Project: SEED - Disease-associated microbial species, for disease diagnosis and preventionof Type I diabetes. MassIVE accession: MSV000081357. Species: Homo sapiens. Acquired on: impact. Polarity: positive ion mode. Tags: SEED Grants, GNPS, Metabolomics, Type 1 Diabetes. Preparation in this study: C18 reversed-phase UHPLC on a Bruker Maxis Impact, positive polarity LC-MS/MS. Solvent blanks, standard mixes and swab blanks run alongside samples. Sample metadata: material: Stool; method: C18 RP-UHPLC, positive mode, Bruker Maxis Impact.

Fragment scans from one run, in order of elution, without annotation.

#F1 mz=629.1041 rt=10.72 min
dominant	629.1034
trace	117.0928	175.1346	186.1256	313.2028	317.1761	351.2293	371.2445	380.2521	389.2560	409.2717	438.2947	438.7955	447.3002	467.3138	467.8140	496.3374	505.3420	525.3559	563.3840	621.4258	622.4301

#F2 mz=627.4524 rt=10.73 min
dominant	389.2566	409.2725	447.2980	505.3419	621.4253
major	117.0919	175.1341	313.2020	317.1771	331.2139	351.2305	371.2449	380.2519	438.2953	438.7962	448.3015	467.3174	467.8168	496.3369	525.3554	563.3849
minor	622.4299

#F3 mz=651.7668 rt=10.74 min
dominant	628.7699	629.1045	629.4387
major	337.1092	629.7740
minor	338.1133	630.1086
trace	226.9544	339.1159	608.4240	628.0986	628.4516	628.8594	629.6601	630.4473	648.1092	648.4559	648.7892	649.4642

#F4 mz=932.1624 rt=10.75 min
dominant	932.1613
trace	99.0813	117.0919	157.1049	157.1240	175.1352	186.1269	233.1789	389.2576	447.2960	505.3420	563.3862	621.4277	622.4250	679.4685	680.4781	737.5099	738.5152	795.5529	853.5938	911.6343	930.6475

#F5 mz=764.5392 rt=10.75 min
dominant	764.5378
trace	216.9277	226.9529	380.2551	389.2548	409.2725	438.2937	447.2999	467.3160	467.8173	496.3322	496.8430	505.3417	525.3564	525.8599	554.3805	583.3958	621.4226	737.5175	744.8525	745.1887	745.5264

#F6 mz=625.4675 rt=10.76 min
dominant	622.0363
major	389.2547	447.2976	505.3420	563.3846	621.4252
minor	117.0919	175.1344	313.2023	331.2136	351.2290	380.2491	409.2727	409.7757	438.2939	467.3151	467.8178	496.3347	525.3572	540.0123	622.4305	623.0404

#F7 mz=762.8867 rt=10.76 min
dominant	226.9543	409.2718	438.2937	467.3157
major	117.0916	216.9278	380.2518	389.2585	438.7957	447.2986	467.8144	496.3346	496.8371	505.3425	525.3587	525.8646	554.3833	583.3976	679.4683	737.5099	744.8550	745.1880

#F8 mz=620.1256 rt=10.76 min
dominant	389.2568	409.2731	438.2950	447.2988	540.0128
major	117.0915	313.2020	331.2137	371.2462	380.2525	380.7549	393.9762	409.7759	467.3171	467.8155	477.9942	496.3379	505.3416	525.3608	554.3753	558.0208	563.3836

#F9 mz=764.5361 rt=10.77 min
dominant	764.5375
trace	117.0929	226.9528	380.2518	389.2574	409.2688	409.7741	438.2946	447.2995	467.3151	467.8186	496.3356	505.3412	525.3611	525.8582	554.3776	621.4258	679.4660	737.5109	744.8596	745.1931	745.5232

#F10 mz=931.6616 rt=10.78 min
dominant	931.6589
trace	117.0911	157.1061	175.1348	186.1265	233.1783	389.2531	447.2975	505.3410	563.3853	621.4255	622.4291	679.4695	737.5095	738.5195	795.5515	796.5551	853.5975	854.5947	911.6390	929.1857	929.6851

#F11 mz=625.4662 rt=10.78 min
dominant	622.0359
major	389.2555	447.2988	505.3412	621.4254
minor	117.0919	313.2014	371.2458	380.2502	409.2709	409.7730	438.2928	438.7974	448.3002	467.3152	467.8149	496.3356	525.3560	540.0126	563.3842	622.4289	623.0407

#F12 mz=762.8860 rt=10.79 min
dominant	226.9530	380.2520	409.2734	438.2937	447.2995	467.3159	467.8181	496.3369	525.3597	554.3789	679.4698	737.5151
major	117.0910	186.1267	216.9272	389.2555	496.8373	554.8846	563.3820	583.3966	621.4226	744.8585

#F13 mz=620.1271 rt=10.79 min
dominant	380.2505	389.2572	409.2733	438.2945	447.2966	540.0123
major	117.0936	226.9537	313.2061	371.2450	380.7506	438.7963	467.3175	477.9981	496.3370	505.3408	554.3805	558.0219	563.3816	617.4868
minor	175.1328	351.2305

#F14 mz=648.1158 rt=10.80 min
dominant	628.7697	629.1035
major	337.1088	629.4390	648.1171
minor	338.1131	629.7729	630.1120
trace	90.9780	318.1841	361.2358	389.2562	409.2709	438.2921	447.2984	563.3834	583.3893	621.4293	628.9623	629.0069	645.4929	646.5023

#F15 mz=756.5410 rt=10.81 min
dominant	756.5398
trace	117.0914	173.1568	175.1332	186.1246	216.9257	226.9545	313.2021	389.2526	409.2739	438.2899	445.2368	467.3158	496.3340	505.3415	525.3545	554.3826	679.4698	753.5517	753.6348	754.1862	754.5247

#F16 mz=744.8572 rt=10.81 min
dominant	744.8573
minor	226.9532	265.9681	270.9782	438.2906	467.3148	629.1109	728.7546	729.0024	737.5096	741.5303	742.5266	742.6104
trace	157.1042	226.9243	351.2325	389.2496	409.2699	417.2314	438.7955	699.4911	742.7662

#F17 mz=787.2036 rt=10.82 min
dominant	764.2041	764.5386	764.8717
major	765.2030
minor	226.9553	756.5286	757.0413	757.5455	765.5410	765.8813	785.5682
trace	158.9671	187.0386	216.9220	445.2353	447.9142	764.4253	764.7742	765.4489	766.2059	774.7430	783.5511

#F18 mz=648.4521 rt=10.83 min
dominant	337.1081	628.7693	629.1041	648.4511
major	629.4380
minor	338.1119	629.7737
trace	226.9547	389.2512	409.2716	438.2940	438.8009	447.2979	467.3168	496.3359	505.3396	563.3857	621.4233	630.1097	630.4426	645.4870	646.5020

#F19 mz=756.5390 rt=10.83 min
dominant	756.5391
minor	226.9522	467.3171	496.3342
trace	115.1125	117.0928	175.1359	313.2050	380.2531	409.2736	438.2896	438.8005	447.3001	496.8393	505.3391	525.3585	621.4291	753.5316	753.6277	754.1786	754.5187	754.5881

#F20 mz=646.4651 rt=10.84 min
dominant	337.1087	628.7700	629.1037
major	317.1768	629.4397
minor	117.0915	226.9561	318.1784	338.1077	389.2565	409.2703	409.7782	438.2932	447.3027	467.3143	496.3383	496.8395	505.3365	563.3822	621.4275	643.4990	644.5031

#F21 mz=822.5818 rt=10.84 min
dominant	822.5797
minor	467.3131	496.3374	764.5403	764.8723
trace	186.1257	216.9236	226.9558	233.1749	409.2704	438.2946	438.7940	447.3024	467.8159	505.3435	525.3561	554.3773	554.8754	583.4016	612.4238	764.2006	795.5512

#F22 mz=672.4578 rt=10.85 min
dominant	648.1179	648.4504
major	628.7698	629.1044	648.7841	672.4630
minor	158.9653	226.9526	265.9656	333.1673	385.2365	386.2448	629.4337	629.7706	647.7806	649.1118	669.4817	669.5189	669.9584	670.2203	670.4623	670.5198

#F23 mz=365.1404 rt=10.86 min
dominant	365.1404
major	90.9777	158.9662
minor	226.9552	243.1009	363.2202
trace	105.0334	129.9887	161.0221

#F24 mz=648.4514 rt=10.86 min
dominant	648.4517
minor	337.1088	628.7698	629.1050	629.4383
trace	157.1054	175.1353	338.1136	351.2289	380.2505	389.2540	409.2708	438.2936	447.2977	467.3144	496.3381	505.3393	554.8777	563.3844	621.4254	629.7717	630.1079

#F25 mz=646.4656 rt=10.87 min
dominant	337.1086	628.7715	629.1051
major	317.1754	389.2562	447.2980	505.3388
minor	117.0924	351.2288	380.2487	409.2707	438.2950	438.7958	467.3151	467.8143	496.3365	525.3612	563.3809	621.4283	629.4415	643.4965	644.5088

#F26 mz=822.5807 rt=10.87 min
dominant	822.5823
minor	438.2955	764.2042	764.5418	764.8753
trace	117.0923	157.1061	226.9540	273.1896	380.2530	409.2701	438.7961	467.3159	496.3348	525.3539	525.8675	554.3793	583.3987	583.9000	679.4667	765.2053	795.5558

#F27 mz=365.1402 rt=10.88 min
dominant	365.1407
major	90.9771	158.9655
minor	226.9529	243.1015
trace	105.0335	129.9884	363.2162

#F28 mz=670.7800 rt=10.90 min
dominant	648.1166	648.4510	648.7861
major	649.1207
minor	226.9554	647.4464	647.7821	649.4558
trace	158.9648	265.9642	333.1678	385.2397	409.2692	628.7682	629.1053	629.4351	648.2225	648.3768	649.0236	649.7888	651.7047	668.4835

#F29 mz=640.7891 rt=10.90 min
dominant	638.1016	638.4357
major	467.3159	638.7703	639.1044
minor	117.0924	175.1347	283.2657	311.2973	317.1770	351.2289	389.2537	409.2737	438.2933	447.2981	496.3371	496.8427	505.3366	525.3568	563.3841	621.4288	638.6055

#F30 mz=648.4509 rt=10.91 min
dominant	648.4514
minor	337.1083
trace	117.0919	175.1345	313.2023	338.1096	380.2492	389.2546	409.2714	438.2945	438.7952	447.2975	467.3150	467.8163	496.3367	505.3394	525.3547	563.3833	621.4237	628.7695	629.1033	629.4375

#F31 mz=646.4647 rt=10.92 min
dominant	337.1087	380.2491	389.2558	409.2741	438.2943	447.2978	505.3405	621.4264
major	117.0917	157.1051	175.1345	317.1765	351.2302	409.7750	438.7959	467.3114	467.8188	496.3371	525.3582	563.3843	622.4277	643.4979

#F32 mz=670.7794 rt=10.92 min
dominant	648.1166	648.4516	648.7862
major	649.1193
minor	649.4543
trace	158.9676	226.9550	270.9831	333.1646	629.1063	647.4456	647.7778	648.0048	648.3123	648.8766	649.0343	649.2042	649.7787	651.7081	651.9540	667.4720	668.4965

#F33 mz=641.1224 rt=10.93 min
dominant	638.1019	638.4376
major	317.1756	351.2303	380.2520	389.2542	409.2735	438.2948	447.2983	467.3133	467.8217	496.3364	505.3402	525.3594	563.3813	621.4218	638.7706	639.1008
minor	117.0920	175.1359	438.7973	639.4484

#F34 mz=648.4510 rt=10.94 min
dominant	648.4508
trace	117.0919	175.1348	313.2019	331.2137	337.1086	380.2507	389.2552	409.2719	409.7771	438.2913	438.7943	447.2979	467.3165	467.8141	496.3359	496.8379	505.3397	525.3578	563.3850	621.4252	622.4297

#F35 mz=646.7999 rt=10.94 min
dominant	337.1080	389.2543	409.2721	438.2932	447.2976	505.3412	563.3827	621.4249
major	117.0913	157.1049	175.1345	313.2007	331.2140	351.2300	380.2509	409.7740	438.7946	467.3152	467.8151	496.3364	496.8347	525.3583

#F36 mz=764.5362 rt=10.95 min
dominant	764.5374
trace	117.0914	226.9550	351.2314	380.2484	389.2569	409.2698	409.7745	438.2930	438.7933	447.2980	467.3141	467.8169	496.3350	496.8372	525.3572	525.8566	554.3830	583.3978	583.9054	679.4703	737.5129

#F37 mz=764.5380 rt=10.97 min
dominant	764.5375
trace	117.0927	351.2296	380.2517	389.2581	409.2717	438.2917	447.2981	467.3170	467.8190	496.3340	496.8372	505.3423	525.3586	525.8620	554.3800	554.8837	563.3812	583.4031	621.4268	679.4708	737.5107

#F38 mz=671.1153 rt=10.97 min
dominant	648.1169	648.4519	648.7857
major	649.1208
minor	649.4573
trace	226.9554	265.9660	647.4417	647.7906	648.0039	649.7933	651.7123	667.4627	667.7911

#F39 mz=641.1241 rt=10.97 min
dominant	117.0920	380.2508	389.2534	409.2719	438.2919	447.2981	467.3152	496.3363	505.3412	638.1048	638.4383	638.7673
major	186.1275	317.1754	331.2130	351.2265	438.7953	467.8184	496.8378	525.3577	563.3844	621.4276

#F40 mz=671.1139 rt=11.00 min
dominant	648.1167	648.4513	648.7861
major	649.1204
minor	649.4554
trace	226.9532	647.4395	647.7849	649.7922	667.4586	667.8032	668.1385	668.4727

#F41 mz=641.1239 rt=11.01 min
dominant	380.2512	389.2562	409.2729	438.2942	447.2982	467.3137	505.3399
major	117.0910	175.1338	233.1773	313.2027	331.2127	351.2287	371.2447	438.7951	467.8187	496.3370	525.3611	563.3825	621.4260	638.4400
minor	496.8363

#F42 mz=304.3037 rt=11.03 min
dominant	304.3045
minor	80.0492	212.2406

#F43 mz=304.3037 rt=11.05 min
dominant	304.3028
minor	80.0509

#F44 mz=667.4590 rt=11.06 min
dominant	648.1165	648.4512
major	648.7853
minor	311.2957	649.1190	649.4579	665.5760	667.4632
trace	158.9663	226.9533	309.2841	312.2964	647.9522	648.3201	649.7900	651.7053	664.4766	664.6311	665.4785	665.6326

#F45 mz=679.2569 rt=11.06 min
dominant	365.1404
major	337.1080
minor	338.1121	366.1435	648.1175	648.4542	648.7875	649.1154
trace	135.0050	158.9637	163.0341	216.9230	226.9558	270.9783	339.1136	367.1461	649.4558	653.4363	676.5225	677.4549	677.4952	677.5535

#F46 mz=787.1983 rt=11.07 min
dominant	764.2038	764.5383	764.8716	785.5610
major	765.2078
minor	187.0385	226.9544	765.5403	783.5513	783.8848	784.2095	784.5532
trace	445.2412	648.4493	648.7816	764.4197	765.4329	765.8743	769.5306	784.8977	785.3739	785.4551

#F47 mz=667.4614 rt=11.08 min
dominant	648.1170	648.4496
major	648.7840	667.4620
minor	311.3000	649.1196	649.4532
trace	158.9667	226.9529	309.2838	310.2810	312.2967	438.2969	467.3135	496.3406	649.7896	651.7013	651.9548	664.4752	664.6175	665.4825	665.5814

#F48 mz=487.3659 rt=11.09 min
dominant	487.3656
minor	90.9772	158.9649
trace	80.9493	129.9879	216.9249	217.0835	226.9533	484.4491	485.3469	485.3920

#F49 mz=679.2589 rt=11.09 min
dominant	365.1399
major	337.1088
minor	226.9541	338.1119	366.1431	648.1177	648.4463	648.7899
trace	135.0028	158.9646	216.9259	270.9792	366.0823	367.1456	648.0630	649.1205	649.4633	653.1135	657.4545	676.5317	677.4283	677.4867

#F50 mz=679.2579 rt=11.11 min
dominant	365.1398
major	337.1084
minor	338.1127	366.1427	648.1196	648.4500	648.7883
trace	90.9768	135.0034	158.9656	226.9539	243.0975	270.9813	339.1157	367.1426	649.1191	657.4431	675.5199	676.5120	676.5834	677.4494	677.4899

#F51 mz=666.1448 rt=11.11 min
dominant	648.1159	648.4512
major	648.7855
minor	158.9659	226.9531	309.2822	311.2976	438.2905	649.1183	662.5966	663.4737	663.6017	664.4781	664.6250
trace	351.2304	380.2535	389.2543	409.2725	447.2957	496.3326	505.3419	621.4225

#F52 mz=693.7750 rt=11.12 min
dominant	648.1151	648.4484	667.4639	667.7993	668.1343	691.4719	691.8040
major	226.9531	648.7849	649.1197	668.4681	692.1426
minor	158.9649	216.9241	218.9230	352.9005	649.4613	668.8054	669.1447	690.5326	690.6411
trace	90.9752

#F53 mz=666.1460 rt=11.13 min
dominant	648.1164	648.4503
major	648.7849	663.4732
minor	158.9642	226.9528	309.2812	310.2838	311.2970	380.2494	389.2526	409.2711	438.2949	447.2981	496.3362	505.3407	563.3829	621.4254	662.5900	663.5985	664.4745	664.6218

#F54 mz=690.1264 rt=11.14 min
dominant	667.4646	667.7982	668.1307
major	668.4696
minor	216.9249	226.9539	648.1120	648.4515	648.7908	649.1204	666.7953	667.1262	668.7940	687.5269
trace	218.9225	265.9644	619.4481	668.0371	669.1346	686.5160	688.5192	688.6075

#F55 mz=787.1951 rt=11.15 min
dominant	764.2015	764.5354	764.8734	785.5585
major	765.2068	783.5492	783.8844	784.2198
minor	226.9527	765.5408	765.8699	784.5508	784.8929
trace	187.0366	243.9424	445.2422	447.9092	648.1122	765.0652	766.2068	784.4869	785.2202

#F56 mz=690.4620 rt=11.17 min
dominant	667.4634	667.7975	668.1307
major	668.4648
minor	226.9536	648.1079	648.4490	666.7916	667.1164	668.7994
trace	158.9621	216.9258	403.2496	619.4413	648.7916	649.4524	667.3071	667.5920	669.1314	687.4726	687.5223	688.5206

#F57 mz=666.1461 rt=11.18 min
dominant	309.2825	389.2565	409.2700	438.2913	447.2973	467.3144	505.3403	621.4247	648.1164	648.4541	663.4729
major	117.0918	311.2976	380.2489	438.7935	467.8135	496.3325	525.3568	563.3790	648.7844	663.6024	664.4774

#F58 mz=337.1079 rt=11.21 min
dominant	337.1081
minor	135.0026	335.1816

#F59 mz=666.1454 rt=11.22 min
dominant	380.2495	389.2543	409.2707	438.2928	447.2980	467.3125	505.3402	563.3820	621.4218	663.4708
major	117.0914	186.1251	309.2816	311.2959	409.7713	438.7962	467.8168	496.3334	496.8372	525.3585	648.1129	664.4770

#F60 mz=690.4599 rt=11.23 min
dominant	667.4634	667.7976
major	668.1318	668.4673
minor	668.7991
trace	226.9540	648.1169	666.7892	667.1241	667.6244	669.1339	669.4670	687.5231
